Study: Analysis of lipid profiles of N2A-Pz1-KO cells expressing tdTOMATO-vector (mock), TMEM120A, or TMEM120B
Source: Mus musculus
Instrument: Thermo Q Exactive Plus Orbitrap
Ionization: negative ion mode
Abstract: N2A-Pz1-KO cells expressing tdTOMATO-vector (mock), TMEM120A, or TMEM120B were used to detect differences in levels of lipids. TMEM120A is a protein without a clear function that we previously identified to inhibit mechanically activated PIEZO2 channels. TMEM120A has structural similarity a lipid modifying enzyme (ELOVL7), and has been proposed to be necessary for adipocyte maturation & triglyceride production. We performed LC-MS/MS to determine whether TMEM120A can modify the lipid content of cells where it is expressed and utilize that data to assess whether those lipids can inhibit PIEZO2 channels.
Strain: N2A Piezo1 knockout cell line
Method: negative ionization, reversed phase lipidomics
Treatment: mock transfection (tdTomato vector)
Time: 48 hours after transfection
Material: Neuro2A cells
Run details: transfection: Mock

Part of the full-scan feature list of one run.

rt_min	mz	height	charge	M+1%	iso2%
12.60	736.5142	4.7e6	1	41	12
12.60	809.5198	4.6e5	-	-	-
12.61	818.5182	6.3e5	-	-	-
12.62	297.2798	1.7e6	-	-	-
12.62	666.4713	8.6e5	1	42	-
12.64	855.5405	6.4e5	-	-	-
12.65	773.5360	7.9e6	1	48	13
12.65	645.4500	4.2e5	-	-	-
12.66	843.5429	5.5e5	1	55	14
12.69	859.5378	1.7e6	1	51	14
12.69	759.5684	1.7e6	1	45	14
12.69	917.5394	5.0e5	-	-	-
12.71	835.5351	5.9e6	-	-	-
12.71	837.5445	7.9e5	1	49	-
12.71	721.5035	6.2e5	1	39	-
12.71	564.4035	3.6e5	1	40	-
12.71	227.0540	4.8e5	1	11	-
12.72	323.2954	3.7e5	1	29	-
12.73	869.5580	1.1e6	1	49	18
12.76	784.5163	4.0e5	1	49	-
12.77	844.5342	4.2e5	1	54	22
12.77	799.5514	6.5e5	-	-	-
12.78	747.5187	7.9e6	1	43	11
12.78	762.5322	4.1e6	1	48	12
12.78	943.5572	1.2e6	1	52	18
12.78	829.5228	5.1e5	1	54	15
12.79	861.5531	1.8e7	1	51	15
12.83	782.4976	7.6e5	-	-	-
12.83	760.5158	6.9e6	1	44	-
12.83	909.5519	1.1e6	1	53	-
12.83	748.5712	3.6e5	-	-	-
12.84	666.5092	5.1e5	1	43	-
12.85	750.5297	4.4e5	1	41	-
12.86	885.5525	3.0e7	1	53	-
12.86	967.5567	1.8e6	1	55	-
12.86	519.3476	8.1e5	-	-	-
12.91	808.5144	5.1e5	-	-	-
12.92	873.5530	5.6e5	1	56	-
12.93	849.5529	4.1e5	1	40	-
12.94	834.5305	5.7e6	-	-	-
12.94	373.3130	1.1e6	1	25	11
12.94	566.4426	4.2e5	-	-	-
12.95	311.2955	2.3e7	1	21	2
12.96	786.5311	4.1e6	1	45	-
12.96	911.5679	1.9e6	1	55	-
12.96	821.5564	5.6e5	1	50	-
12.96	416.3236	3.6e5	-	-	-
12.96	393.2985	8.0e5	-	-	-
12.96	353.3423	6.9e5	1	27	-
12.97	810.5310	1.9e6	1	49	-
12.97	365.3424	8.4e5	1	29	-
12.97	417.3200	7.4e5	-	-	-
12.98	856.5146	5.9e5	1	61	-
12.98	647.4656	5.7e5	-	-	-
12.99	776.5562	9.8e5	-	-	-
13.02	367.3580	2.0e6	1	28	4
13.03	858.5309	4.2e5	-	-	-
13.03	227.0540	4.1e5	-	-	-
13.03	673.4830	1.2e6	-	-	-
13.04	836.5487	4.5e6	1	70	-
13.05	823.5989	3.9e5	-	-	-
13.06	843.5882	1.6e6	1	48	12
13.06	801.5671	1.5e6	1	53	-
13.06	674.4865	4.6e5	-	-	-
13.06	737.5379	4.0e5	1	48	-
13.07	761.5841	1.9e7	1	47	12
13.07	337.3111	6.5e6	1	22	-
13.07	847.5744	6.1e5	1	45	16
13.08	746.5350	6.4e5	1	46	-
13.09	871.5737	1.7e6	1	55	17
13.09	875.5687	8.6e5	-	-	-
13.09	664.4192	3.8e5	-	-	-
13.12	887.5681	1.4e7	1	53	-
13.12	969.5725	5.3e5	1	48	-
13.13	764.5472	2.0e7	1	45	11
13.13	863.5687	1.4e7	1	48	15
13.13	945.5729	5.2e5	-	-	-
13.13	876.5721	4.7e5	-	-	-
13.14	846.5513	1.4e6	1	45	-
13.15	767.5563	4.3e5	1	18	-
13.16	812.5468	1.8e6	-	-	-
13.16	824.6037	1.3e6	1	48	11
13.16	749.5372	6.5e5	-	-	-
13.16	826.5618	3.9e5	-	-	-
13.17	796.6552	2.2e6	1	48	13
13.17	913.5836	1.2e6	1	55	12
13.17	699.4983	7.9e5	1	43	-
13.19	813.5499	9.4e5	-	-	-
13.19	723.4981	7.4e5	1	47	13
13.19	787.5995	5.3e5	-	-	-
13.20	363.3267	8.7e5	1	29	6
13.20	758.5817	6.3e5	-	-	-
13.21	775.5520	4.5e6	1	44	12
13.22	736.4931	5.9e5	1	48	-
13.23	788.5470	1.9e7	1	50	-
13.23	568.4947	7.2e5	-	-	-
13.23	381.3737	7.0e5	1	32	-
13.26	325.3111	1.7e6	1	21	-
13.27	748.9496	3.7e5	2	95	-
13.28	872.5659	1.8e6	1	52	16
